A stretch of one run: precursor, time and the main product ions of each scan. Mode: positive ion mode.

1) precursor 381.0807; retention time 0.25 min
Ion m/z: 381.081; 295.012; 219.015; 209.052; 204.051; 203.052; 201.043; 201.012; 200.044; 191.039; 189.007; 182.991; 182.035; 179.037; 177.009; 173.031; 171.000; 170.034; 164.035; 161.027; 158.995; 155.028; 152.022; 146.023; 137.023; 119.019
Int.: 13; 2; 7; 3; 3; 100; 4; 3; 43; 16; 4; 2; 4; 2; 3; 2; 3; 6; 4; 4; 4; 12; 3; 5; 2; 4

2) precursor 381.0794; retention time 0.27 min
Ion m/z: 381.074; 307.009; 277.002; 234.988; 219.020; 209.049; 204.058; 203.052; 201.004; 200.043; 192.039; 191.039; 189.008; 186.965; 182.033; 174.969; 173.043; 171.000; 170.035; 164.034; 161.028; 158.999; 156.031; 155.028; 152.024; 147.075; 146.024; 137.023; 130.050
Int.: 6; 3; 3; 2; 4; 6; 5; 100; 4; 33; 3; 16; 3; 2; 3; 2; 3; 3; 6; 4; 5; 4; 3; 7; 3; 2; 3; 2; 3

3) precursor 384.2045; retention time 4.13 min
Ion m/z: 384.200; 223.141; 206.134; 205.131; 184.154; 183.150; 178.120; 156.139
Int.: 3; 3; 5; 100; 4; 21; 18; 10

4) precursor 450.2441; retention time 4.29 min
Ion m/z: 450.241; 448.230; 447.738; 447.242; 277.093; 149.058; 89.061
Int.: 100; 5; 6; 17; 6; 5; 10

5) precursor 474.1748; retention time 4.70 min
Ion m/z: 389.037; 335.067; 322.047; 321.049; 301.217; 297.049; 280.043; 279.039; 262.027; 261.027; 255.039; 238.041; 237.028; 227.182; 220.023; 219.017; 213.006; 201.007; 200.045; 191.174; 191.037; 189.163; 189.012; 161.135; 159.117; 145.050; 135.118; 133.101; 123.115; 121.103; 107.088
Int.: 11; 9; 3; 16; 3; 3; 12; 100; 3; 31; 7; 4; 41; 3; 5; 18; 6; 12; 4; 3; 5; 4; 3; 4; 5; 3; 5; 4; 3; 6; 4

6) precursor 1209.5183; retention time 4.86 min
Ion m/z: 1209.517; 1181.481; 1167.532; 1166.535; 1165.541; 1063.450; 993.453; 799.404; 797.367; 784.431; 783.414; 782.405; 781.399; 779.391; 778.891; 778.396; 483.033; 467.073; 451.106; 449.087; 407.052; 389.032; 335.066; 321.049; 309.114; 272.248; 271.245; 249.058; 161.134; 148.067; 147.115; 147.067; 145.053; 129.056; 121.101; 85.030
Int.: 100; 2; 2; 2; 5; 2; 2; 4; 4; 3; 10; 5; 16; 2; 2; 2; 2; 5; 9; 8; 2; 2; 2; 2; 3; 2; 5; 3; 2; 2; 2; 4; 3; 3; 2; 2

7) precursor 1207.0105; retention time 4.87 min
Ion m/z: 1181.517; 799.409; 784.421; 783.421; 782.405; 781.392; 468.209; 451.109; 450.194; 449.093; 411.109; 395.115; 393.105; 325.113; 309.120; 271.241; 249.057; 231.049; 215.180; 213.036; 163.060; 149.134; 147.116; 147.069; 145.051; 135.115; 129.056; 105.019; 85.029
Int.: 22; 25; 37; 50; 39; 69; 29; 33; 30; 78; 53; 33; 34; 39; 29; 100; 93; 39; 42; 31; 52; 23; 22; 32; 88; 24; 39; 43; 41

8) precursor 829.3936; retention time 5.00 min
Ion m/z: 829.393; 811.383; 724.348; 723.351; 474.204; 429.182; 357.201; 356.198; 355.131; 339.186; 338.186; 312.204; 311.193; 310.192; 293.127; 251.158; 250.155; 146.060; 137.071; 120.082
Int.: 42; 2; 4; 8; 7; 3; 5; 17; 2; 3; 11; 3; 2; 11; 5; 14; 100; 5; 2; 2

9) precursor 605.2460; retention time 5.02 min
Ion m/z: 489.250; 467.070; 408.054; 407.052; 390.042; 389.041; 363.062; 347.030; 345.049; 335.065; 322.054; 321.048; 307.037; 297.049; 283.034; 281.039; 280.042; 279.038; 272.248; 271.242; 261.028; 255.038; 237.029; 219.017; 215.181; 203.177; 201.008; 177.008; 163.149; 161.131; 147.064; 135.116; 129.055; 119.086; 107.086; 85.030
Int.: 8; 15; 4; 14; 4; 28; 3; 6; 3; 12; 3; 32; 5; 5; 2; 3; 10; 100; 3; 8; 24; 3; 14; 10; 4; 4; 4; 2; 4; 3; 4; 2; 5; 3; 2; 5

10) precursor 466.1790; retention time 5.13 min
Ion m/z: 389.042; 363.053; 335.063; 321.046; 303.232; 297.047; 281.045; 280.040; 279.039; 261.027; 255.040; 238.033; 237.028; 234.038; 229.194; 219.020; 213.005; 201.005; 177.006; 170.996; 170.037; 159.120; 158.997; 149.134; 135.117; 121.101; 119.087; 109.103; 107.086; 105.071; 93.068
Int.: 7; 2; 3; 9; 6; 4; 4; 6; 100; 19; 7; 4; 48; 4; 3; 27; 4; 6; 4; 5; 2; 3; 3; 8; 2; 9; 2; 3; 3; 3; 5

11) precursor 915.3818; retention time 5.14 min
Ion m/z: 915.385; 872.394; 871.396; 769.297; 755.337; 754.332; 753.332; 710.335; 709.341; 563.255; 505.282; 488.270; 487.272; 483.071; 467.078; 453.110; 452.107; 451.105; 450.097; 449.091; 433.092; 409.121; 408.121; 407.119; 407.056; 406.106; 405.101; 389.102; 389.039; 343.219; 321.049; 303.228; 279.036; 249.064; 149.132; 121.102
Int.: 100; 4; 9; 3; 4; 13; 31; 2; 7; 3; 8; 2; 6; 2; 4; 4; 12; 57; 5; 20; 3; 2; 5; 14; 2; 4; 17; 5; 3; 2; 4; 4; 4; 2; 2; 4

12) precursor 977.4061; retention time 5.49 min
Ion m/z: 974.478; 973.982; 973.483; 485.054; 484.049; 483.047; 482.048; 468.210; 467.079; 452.115; 451.107; 449.091; 447.279; 429.262; 424.032; 423.027; 411.255; 407.120; 407.050; 397.045; 389.050; 381.016; 379.031; 363.006; 349.030; 337.024; 295.013; 283.208; 279.037; 277.003; 271.238; 215.180; 147.066; 135.119; 129.056; 109.100
Int.: 7; 11; 13; 18; 18; 100; 6; 11; 11; 6; 23; 9; 6; 10; 8; 30; 6; 12; 8; 7; 8; 9; 8; 18; 6; 8; 20; 7; 12; 32; 10; 7; 7; 7; 10; 7

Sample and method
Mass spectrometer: maXis
This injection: method: solvent blank; run type: blank
Title: GFOP - Food - Plate2 fruit vegetable
